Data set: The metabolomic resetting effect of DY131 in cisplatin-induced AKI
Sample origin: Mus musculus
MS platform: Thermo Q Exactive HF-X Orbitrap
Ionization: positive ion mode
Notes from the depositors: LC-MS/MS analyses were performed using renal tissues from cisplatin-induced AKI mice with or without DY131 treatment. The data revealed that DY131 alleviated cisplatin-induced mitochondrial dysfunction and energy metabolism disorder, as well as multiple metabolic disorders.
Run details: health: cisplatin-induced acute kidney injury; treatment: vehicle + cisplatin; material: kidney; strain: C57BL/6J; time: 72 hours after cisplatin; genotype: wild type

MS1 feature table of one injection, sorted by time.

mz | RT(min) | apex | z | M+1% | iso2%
140.1 | 0.11 | 3.1e5 | - | - | -
169.1 | 0.13 | 1.7e5 | - | - | -
182.2 | 0.16 | 4.4e4 | - | - | -
213.2 | 0.16 | 2.2e4 | - | - | -
289.3 | 0.18 | 3.8e4 | - | - | -
328.2 | 0.18 | 1.5e4 | - | - | -
239.1 | 0.18 | 1.1e4 | - | - | -
251.0 | 0.19 | 8.8e3 | - | - | -
124.1 | 0.22 | 1.0e5 | - | - | -
236.1 | 0.22 | 2.4e4 | - | - | -
187.1 | 0.24 | 5.3e4 | - | - | -
198.1 | 0.24 | 1.3e4 | - | - | -
184.2 | 0.24 | 1.3e4 | - | - | -
294.2 | 0.27 | 9.9e3 | - | - | -
135.1 | 0.29 | 1.1e4 | - | - | -
188.1 | 0.29 | 1.0e4 | - | - | -
74.1 | 0.30 | 1.4e5 | - | - | -
256.3 | 0.32 | 8.3e4 | - | - | -
182.2 | 0.32 | 4.1e4 | - | - | -
80.1 | 0.32 | 3.6e4 | - | - | -
236.1 | 0.32 | 2.5e4 | - | - | -
251.2 | 0.32 | 6.4e3 | - | - | -
194.2 | 0.33 | 1.2e5 | - | - | -
124.1 | 0.33 | 1.0e5 | - | - | -
187.1 | 0.33 | 5.8e4 | - | - | -
220.2 | 0.33 | 6.0e3 | - | - | -
140.1 | 0.37 | 3.1e5 | - | - | -
137.0 | 0.37 | 3.0e5 | - | - | -
163.1 | 0.37 | 7.9e4 | - | - | -
265.1 | 0.37 | 7.7e4 | - | - | -
189.0 | 0.37 | 1.4e4 | - | - | -
204.1 | 0.37 | 7.3e3 | - | - | -
491.3 | 0.38 | 1.0e5 | 1 | 40 | -
148.0 | 0.38 | 6.6e4 | - | - | -
338.2 | 0.38 | 2.0e4 | - | - | -
257.3 | 0.38 | 1.9e4 | - | - | -
71.0 | 0.38 | 1.2e4 | - | - | -
341.2 | 0.38 | 8.1e3 | - | - | -
260.2 | 0.38 | 6.5e3 | - | - | -
127.0 | 0.40 | 1.4e5 | - | - | -
85.1 | 0.40 | 9.2e4 | - | - | -
234.0 | 0.40 | 3.8e4 | - | - | -
75.1 | 0.40 | 9.5e3 | - | - | -
223.1 | 0.41 | 2.5e5 | - | - | -
414.1 | 0.41 | 1.2e5 | - | - | -
206.1 | 0.41 | 3.0e4 | - | - | -
162.1 | 0.43 | 1.2e5 | - | - | -
242.0 | 0.43 | 7.7e4 | - | - | -
226.0 | 0.46 | 8.1e4 | - | - | -
110.1 | 0.46 | 7.7e4 | - | - | -
185.2 | 0.46 | 5.7e4 | - | - | -
248.1 | 0.47 | 3.2e5 | - | - | -
151.1 | 0.47 | 2.8e5 | - | - | -
249.1 | 0.47 | 2.8e5 | - | - | -
265.1 | 0.47 | 2.2e5 | - | - | -
231.0 | 0.47 | 2.1e5 | - | - | -
247.1 | 0.47 | 1.9e5 | - | - | -
214.0 | 0.47 | 8.8e4 | - | - | -
85.1 | 0.47 | 7.1e4 | - | - | -
233.9 | 0.47 | 4.3e4 | - | - | -
479.2 | 0.47 | 3.7e4 | - | - | -
263.1 | 0.47 | 2.4e4 | - | - | -
236.1 | 0.49 | 1.1e5 | - | - | -
795.6 | 0.50 | 4.1e5 | 1 | 67 | -
896.8 | 0.50 | 1.7e5 | - | - | -
898.8 | 0.50 | 1.2e5 | - | - | -
872.8 | 0.50 | 9.4e4 | 1 | 63 | -
874.8 | 0.50 | 6.1e4 | 1 | 55 | -
634.5 | 0.52 | 4.1e5 | - | - | -
688.6 | 0.52 | 3.8e5 | - | - | -
355.1 | 0.52 | 3.5e5 | - | - | -
708.6 | 0.52 | 3.0e5 | - | - | -
538.2 | 0.52 | 2.4e5 | - | - | -
667.5 | 0.52 | 2.2e5 | - | - | -
223.1 | 0.52 | 2.1e5 | - | - | -
436.3 | 0.52 | 1.9e5 | 1 | 37 | -
653.5 | 0.52 | 1.9e5 | - | - | -
293.2 | 0.52 | 1.9e5 | - | - | -
641.5 | 0.52 | 1.9e5 | - | - | -
322.1 | 0.52 | 1.5e5 | - | - | -
639.5 | 0.52 | 1.2e5 | - | - | -
599.5 | 0.52 | 1.0e5 | - | - | -
845.7 | 0.52 | 6.2e4 | - | - | -
227.2 | 0.52 | 5.4e4 | - | - | -
215.2 | 0.52 | 4.8e4 | - | - | -
201.1 | 0.52 | 4.1e4 | - | - | -
445.4 | 0.53 | 1.6e5 | - | - | -
606.5 | 0.53 | 6.3e4 | - | - | -
165.1 | 0.53 | 5.6e4 | - | - | -
211.2 | 0.53 | 2.5e4 | - | - | -
670.6 | 0.55 | 2.7e5 | 1 | 52 | -
444.4 | 0.55 | 1.7e5 | - | - | -
781.5 | 0.55 | 1.3e5 | - | - | -
590.5 | 0.55 | 1.1e5 | - | - | -
610.5 | 0.55 | 9.4e4 | - | - | -
696.6 | 0.55 | 9.2e4 | - | - | -
177.2 | 0.55 | 3.8e4 | - | - | -
574.6 | 0.56 | 3.7e5 | - | - | -
636.6 | 0.56 | 3.0e5 | - | - | -
565.5 | 0.56 | 2.6e5 | - | - | -
503.2 | 0.56 | 2.4e5 | - | - | -
133.1 | 0.56 | 2.3e5 | - | - | -
333.3 | 0.56 | 1.8e5 | - | - | -
618.6 | 0.56 | 1.7e5 | - | - | -
329.1 | 0.56 | 1.5e5 | - | - | -
239.1 | 0.56 | 1.3e5 | - | - | -
226.2 | 0.56 | 1.2e5 | - | - | -
158.1 | 0.56 | 8.1e4 | - | - | -
189.1 | 0.56 | 7.4e4 | - | - | -
182.2 | 0.56 | 4.1e4 | - | - | -
195.1 | 0.56 | 3.9e4 | - | - | -
372.2 | 0.58 | 2.9e5 | - | - | -
403.2 | 0.58 | 2.7e5 | - | - | -
373.1 | 0.58 | 2.4e5 | - | - | -
212.2 | 0.58 | 1.6e5 | - | - | -
74.1 | 0.58 | 1.6e5 | - | - | -
421.3 | 0.58 | 1.3e5 | - | - | -
124.1 | 0.58 | 1.1e5 | - | - | -
844.6 | 0.58 | 1.0e5 | - | - | -
846.7 | 0.58 | 8.5e4 | 1 | 76 | -
399.3 | 0.58 | 7.1e4 | - | - | -
159.1 | 0.58 | 6.2e4 | - | - | -
168.0 | 0.59 | 1.9e5 | - | - | -
205.0 | 0.59 | 1.7e5 | - | - | -
156.1 | 0.59 | 1.6e5 | - | - | -
207.0 | 0.59 | 1.4e5 | - | - | -
142.1 | 0.59 | 1.2e5 | - | - | -
130.1 | 0.59 | 1.2e5 | - | - | -
95.1 | 0.61 | 2.4e5 | - | - | -
171.1 | 0.61 | 2.3e5 | - | - | -
245.2 | 0.61 | 2.3e5 | - | - | -
131.1 | 0.61 | 2.2e5 | - | - | -
105.1 | 0.61 | 1.9e5 | - | - | -
207.2 | 0.61 | 1.8e5 | - | - | -
157.1 | 0.61 | 1.6e5 | - | - | -
604.5 | 0.62 | 4.0e5 | - | - | -
614.5 | 0.62 | 2.7e5 | - | - | -
627.5 | 0.62 | 2.5e5 | - | - | -
154.1 | 0.62 | 1.9e5 | - | - | -
172.1 | 0.62 | 1.4e5 | - | - | -
742.6 | 0.67 | 3.4e5 | - | - | -
625.5 | 0.67 | 2.2e5 | - | - | -
140.1 | 0.68 | 3.5e5 | - | - | -
885.5 | 0.73 | 2.1e5 | - | - | -
203.1 | 0.73 | 1.2e5 | - | - | -
408.4 | 0.73 | 1.0e5 | - | - | -
94.1 | 0.73 | 8.6e4 | - | - | -
274.3 | 0.73 | 8.5e4 | - | - | -
88.1 | 0.74 | 1.2e5 | - | - | -
838.6 | 0.76 | 2.4e5 | - | - | -
191.1 | 0.79 | 2.0e5 | - | - | -
196.1 | 0.79 | 1.9e5 | - | - | -
189.1 | 0.79 | 1.7e5 | - | - | -
234.1 | 0.79 | 7.4e4 | - | - | -
199.1 | 0.80 | 2.7e5 | - | - | -
127.1 | 0.80 | 1.7e5 | - | - | -
680.6 | 0.80 | 1.5e5 | - | - | -
698.6 | 0.80 | 1.1e5 | - | - | -
700.6 | 0.80 | 7.7e4 | - | - | -
102.1 | 0.82 | 3.9e5 | - | - | -
148.0 | 0.82 | 1.9e5 | - | - | -
146.1 | 0.82 | 8.5e4 | - | - | -
212.2 | 0.83 | 2.3e5 | - | - | -
137.1 | 0.83 | 1.6e5 | - | - | -
325.2 | 0.85 | 3.3e5 | - | - | -
116.1 | 0.85 | 2.5e5 | - | - | -
233.1 | 0.85 | 1.6e5 | - | - | -
210.2 | 0.85 | 1.4e5 | - | - | -
129.1 | 0.85 | 9.3e4 | - | - | -
350.0 | 0.85 | 7.7e4 | - | - | -
95.1 | 0.86 | 2.1e5 | - | - | -
194.2 | 0.86 | 9.2e4 | - | - | -
143.1 | 0.86 | 6.4e4 | - | - | -
626.5 | 0.88 | 5.5e4 | - | - | -
781.6 | 0.89 | 3.8e5 | - | - | -
158.1 | 0.89 | 2.0e5 | - | - | -
100.1 | 0.89 | 1.4e5 | - | - | -
141.1 | 0.89 | 1.3e5 | - | - | -
354.0 | 0.91 | 1.3e5 | - | - | -
88.1 | 0.91 | 1.3e5 | - | - | -
385.3 | 0.91 | 1.1e5 | - | - | -
628.5 | 0.91 | 8.5e4 | - | - | -
353.0 | 0.91 | 6.3e4 | - | - | -
85.1 | 0.92 | 1.4e5 | - | - | -
352.0 | 0.92 | 9.0e4 | - | - | -
81.0 | 0.94 | 3.7e5 | - | - | -
142.1 | 0.94 | 1.0e5 | - | - | -
718.6 | 0.94 | 9.6e4 | - | - | -
84.0 | 0.94 | 6.8e4 | - | - | -
215.1 | 0.95 | 2.1e5 | - | - | -
138.1 | 0.95 | 1.4e5 | - | - | -
208.2 | 0.97 | 3.6e5 | - | - | -
89.1 | 0.97 | 2.3e5 | - | - | -
206.1 | 0.97 | 9.8e4 | - | - | -
128.1 | 1.00 | 3.4e5 | - | - | -
300.3 | 1.00 | 3.3e5 | - | - | -
79.0 | 1.00 | 2.4e5 | - | - | -
878.6 | 1.01 | 3.5e5 | - | - | -
603.5 | 1.01 | 3.1e5 | - | - | -
599.5 | 1.01 | 3.0e5 | - | - | -
771.6 | 1.03 | 3.8e5 | - | - | -
280.3 | 1.03 | 2.9e5 | - | - | -
298.3 | 1.03 | 2.7e5 | - | - | -
169.1 | 1.03 | 2.5e5 | - | - | -
773.5 | 1.07 | 2.5e5 | - | - | -
730.5 | 1.07 | 2.4e5 | - | - | -
104.1 | 1.07 | 1.7e5 | - | - | -
716.5 | 1.12 | 1.8e5 | - | - | -
83.1 | 1.13 | 3.7e5 | - | - | -
144.1 | 1.13 | 9.0e4 | - | - | -
330.2 | 1.15 | 8.3e4 | - | - | -
167.1 | 1.18 | 1.1e5 | - | - | -
194.1 | 1.19 | 8.9e4 | - | - | -
88.1 | 1.21 | 3.5e5 | - | - | -
234.1 | 1.22 | 1.9e5 | - | - | -
288.3 | 1.22 | 8.5e4 | - | - | -
773.5 | 1.24 | 1.7e5 | - | - | -
700.6 | 1.24 | 1.2e5 | - | - | -
90.0 | 1.24 | 8.3e4 | - | - | -
199.1 | 1.25 | 7.3e4 | - | - | -
96.1 | 1.27 | 1.0e5 | - | - | -
171.1 | 1.28 | 1.9e5 | - | - | -
82.0 | 1.30 | 1.6e5 | - | - | -
191.1 | 1.30 | 8.7e4 | - | - | -
207.2 | 1.30 | 7.5e4 | - | - | -
99.1 | 1.31 | 2.1e5 | - | - | -
212.2 | 1.31 | 9.4e4 | - | - | -
206.1 | 1.33 | 2.1e5 | - | - | -
129.1 | 1.34 | 2.5e5 | - | - | -
625.5 | 1.34 | 1.2e5 | - | - | -
85.1 | 1.34 | 1.2e5 | - | - | -
157.1 | 1.34 | 9.7e4 | - | - | -
127.1 | 1.36 | 4.1e5 | - | - | -
304.3 | 1.36 | 1.5e5 | - | - | -
224.1 | 1.36 | 1.2e5 | - | - | -
71.9 | 1.36 | 4.8e4 | - | - | -
390.3 | 1.37 | 2.1e5 | - | - | -
385.3 | 1.37 | 1.7e5 | - | - | -
771.6 | 1.39 | 2.4e5 | - | - | -
82.1 | 1.39 | 1.3e5 | - | - | -
391.3 | 1.39 | 9.2e4 | - | - | -
210.2 | 1.43 | 1.4e5 | - | - | -
74.1 | 1.45 | 3.4e5 | - | - | -
144.1 | 1.46 | 2.8e5 | - | - | -
753.6 | 1.46 | 1.6e5 | - | - | -
718.6 | 1.46 | 6.5e4 | - | - | -
628.6 | 1.46 | 6.4e4 | - | - | -
779.6 | 1.48 | 1.6e5 | - | - | -
860.6 | 1.51 | 8.5e4 | - | - | -
84.1 | 1.52 | 2.1e5 | - | - | -
773.5 | 1.52 | 1.8e5 | - | - | -
777.6 | 1.52 | 1.5e5 | - | - | -
132.1 | 1.55 | 1.4e5 | - | - | -
183.1 | 1.57 | 1.7e5 | - | - | -
90.1 | 1.57 | 1.6e5 | - | - | -
95.1 | 1.57 | 1.2e5 | - | - | -
148.1 | 1.57 | 8.0e4 | - | - | -
210.2 | 1.58 | 1.3e5 | - | - | -
140.1 | 1.63 | 3.3e5 | - | - | -
81.0 | 1.63 | 2.0e5 | - | - | -
102.1 | 1.63 | 1.8e5 | - | - | -
359.1 | 1.64 | 4.3e4 | - | - | -
94.0 | 1.66 | 6.1e4 | - | - | -
80.0 | 1.67 | 5.3e4 | - | - | -
296.1 | 1.72 | 1.4e5 | - | - | -
142.1 | 1.72 | 9.6e4 | - | - | -
147.0 | 1.73 | 3.5e5 | - | - | -
86.1 | 1.73 | 3.4e5 | - | - | -
256.3 | 1.73 | 3.3e5 | - | - | -
98.1 | 1.73 | 8.4e4 | - | - | -
150.1 | 1.75 | 2.4e5 | - | - | -
157.1 | 1.76 | 1.3e5 | - | - | -
83.1 | 1.79 | 4.0e5 | - | - | -
84.1 | 1.79 | 3.8e5 | - | - | -
257.3 | 1.81 | 5.8e4 | - | - | -
207.2 | 1.81 | 5.4e4 | - | - | -
168.1 | 1.81 | 5.3e4 | - | - | -
94.1 | 1.82 | 8.5e4 | - | - | -
371.2 | 1.82 | 6.1e4 | - | - | -
753.6 | 1.84 | 1.5e5 | - | - | -
625.5 | 1.84 | 1.4e5 | - | - | -
185.2 | 1.84 | 5.7e4 | - | - | -
141.1 | 1.85 | 9.3e4 | - | - | -
222.0 | 1.85 | 6.8e4 | - | - | -
85.1 | 1.87 | 1.3e5 | - | - | -
148.1 | 1.88 | 8.1e4 | - | - | -
385.3 | 1.91 | 1.1e5 | - | - | -
188.1 | 1.91 | 6.7e4 | - | - | -
74.1 | 1.94 | 1.3e5 | - | - | -
207.2 | 1.94 | 7.1e4 | - | - | -
140.1 | 1.96 | 2.7e5 | - | - | -
838.6 | 2.00 | 1.8e5 | - | - | -
130.1 | 2.00 | 1.5e5 | - | - | -
777.6 | 2.00 | 8.1e4 | - | - | -
226.2 | 2.00 | 7.2e4 | - | - | -
208.2 | 2.02 | 2.3e5 | - | - | -
95.1 | 2.02 | 2.2e5 | - | - | -
771.6 | 2.04 | 3.3e5 | - | - | -
171.1 | 2.04 | 1.7e5 | - | - | -
244.3 | 2.04 | 9.0e4 | - | - | -
726.5 | 2.05 | 3.0e5 | - | - | -
337.3 | 2.05 | 1.6e5 | 1 | 36 | -
700.5 | 2.05 | 1.1e5 | - | - | -
241.0 | 2.05 | 6.1e4 | - | - | -
194.2 | 2.07 | 1.1e5 | - | - | -
628.5 | 2.07 | 1.0e5 | - | - | -
232.1 | 2.08 | 1.2e5 | - | - | -
142.1 | 2.08 | 8.3e4 | - | - | -
166.0 | 2.10 | 1.9e5 | - | - | -
727.5 | 2.10 | 1.5e5 | - | - | -
96.1 | 2.11 | 9.1e4 | - | - | -
599.5 | 2.13 | 1.8e5 | - | - | -
244.3 | 2.14 | 3.8e5 | 1 | 28 | -
162.1 | 2.14 | 2.1e5 | - | - | -
779.6 | 2.16 | 1.2e5 | - | - | -
82.0 | 2.16 | 5.7e4 | - | - | -
167.1 | 2.17 | 1.4e5 | - | - | -
600.5 | 2.19 | 8.0e4 | - | - | -
96.1 | 2.20 | 9.0e4 | - | - | -
187.1 | 2.20 | 6.7e4 | - | - | -
237.2 | 2.20 | 6.6e4 | - | - | -
626.5 | 2.20 | 6.4e4 | - | - | -
98.1 | 2.22 | 9.6e4 | - | - | -
137.0 | 2.23 | 1.8e5 | - | - | -
816.6 | 2.23 | 1.2e5 | - | - | -
772.6 | 2.25 | 2.2e5 | - | - | -
727.5 | 2.25 | 1.2e5 | - | - | -
95.1 | 2.25 | 9.0e4 | - | - | -
838.6 | 2.25 | 8.7e4 | - | - | -
199.2 | 2.26 | 6.9e4 | - | - | -
718.6 | 2.28 | 2.5e5 | 1 | 42 | -
752.9 | 2.28 | 8.4e4 | - | - | -
143.1 | 2.28 | 5.2e4 | - | - | -
601.5 | 2.29 | 8.4e4 | - | - | -
163.1 | 2.29 | 5.7e4 | - | - | -
80.1 | 2.29 | 5.1e4 | - | - | -
83.1 | 2.31 | 4.0e5 | - | - | -
140.1 | 2.32 | 2.6e5 | - | - | -
90.1 | 2.32 | 1.9e5 | - | - | -
165.1 | 2.32 | 1.3e5 | - | - | -
747.6 | 2.34 | 4.1e5 | - | - | -
211.1 | 2.34 | 2.0e5 | - | - | -
754.5 | 2.34 | 1.7e5 | - | - | -
398.8 | 2.35 | 7.6e4 | - | - | -
194.2 | 2.37 | 1.1e5 | - | - | -
703.5 | 2.37 | 9.4e4 | - | - | -
120.1 | 2.37 | 7.5e4 | - | - | -
127.1 | 2.37 | 7.3e4 | - | - | -
218.1 | 2.37 | 5.5e4 | - | - | -
210.2 | 2.38 | 9.1e4 | - | - | -
140.1 | 2.40 | 2.4e5 | - | - | -
85.1 | 2.40 | 7.8e4 | - | - | -
116.1 | 2.40 | 6.4e4 | - | - | -
702.5 | 2.41 | 1.5e5 | - | - | -
692.6 | 2.41 | 7.2e4 | - | - | -
152.1 | 2.41 | 3.3e4 | - | - | -
212.2 | 2.43 | 1.2e5 | - | - | -
171.1 | 2.44 | 1.7e5 | - | - | -
260.1 | 2.44 | 1.2e5 | - | - | -
337.3 | 2.44 | 9.5e4 | - | - | -
575.5 | 2.44 | 6.8e4 | - | - | -
720.6 | 2.46 | 2.3e5 | - | - | -
142.1 | 2.46 | 1.1e5 | - | - | -
704.5 | 2.46 | 8.2e4 | - | - | -
210.2 | 2.46 | 7.4e4 | - | - | -
258.1 | 2.47 | 8.9e4 | - | - | -
360.3 | 2.47 | 6.0e4 | - | - | -
603.5 | 2.47 | 4.7e4 | - | - | -
90.1 | 2.49 | 1.5e5 | - | - | -
118.1 | 2.49 | 4.6e4 | - | - | -
208.2 | 2.50 | 2.9e5 | - | - | -
81.0 | 2.50 | 1.5e5 | - | - | -
180.1 | 2.50 | 1.2e5 | - | - | -
252.1 | 2.50 | 8.1e4 | - | - | -
94.1 | 2.50 | 7.7e4 | - | - | -
182.0 | 2.50 | 7.0e4 | - | - | -
456.1 | 2.50 | 5.5e4 | - | - | -
85.1 | 2.52 | 6.5e4 | - | - | -
99.1 | 2.53 | 2.9e5 | - | - | -
109.1 | 2.53 | 1.7e5 | - | - | -
721.6 | 2.53 | 1.2e5 | - | - | -
159.1 | 2.53 | 1.1e5 | - | - | -
167.2 | 2.53 | 1.1e5 | - | - | -
258.1 | 2.53 | 9.7e4 | - | - | -
222.1 | 2.55 | 3.8e5 | - | - | -
165.1 | 2.55 | 2.7e5 | - | - | -
285.1 | 2.55 | 2.6e5 | - | - | -
140.1 | 2.55 | 2.6e5 | - | - | -
764.6 | 2.55 | 2.2e5 | - | - | -
138.1 | 2.55 | 2.0e5 | - | - | -
200.0 | 2.55 | 1.7e5 | - | - | -
201.0 | 2.55 | 1.4e5 | - | - | -
340.1 | 2.55 | 1.0e5 | - | - | -
237.2 | 2.55 | 5.7e4 | - | - | -
82.1 | 2.55 | 5.0e4 | - | - | -
168.1 | 2.55 | 4.6e4 | - | - | -
866.6 | 2.56 | 4.0e5 | 1 | 61 | -
83.1 | 2.56 | 3.9e5 | - | - | -
129.1 | 2.56 | 3.6e5 | - | - | -
84.1 | 2.56 | 3.3e5 | - | - | -
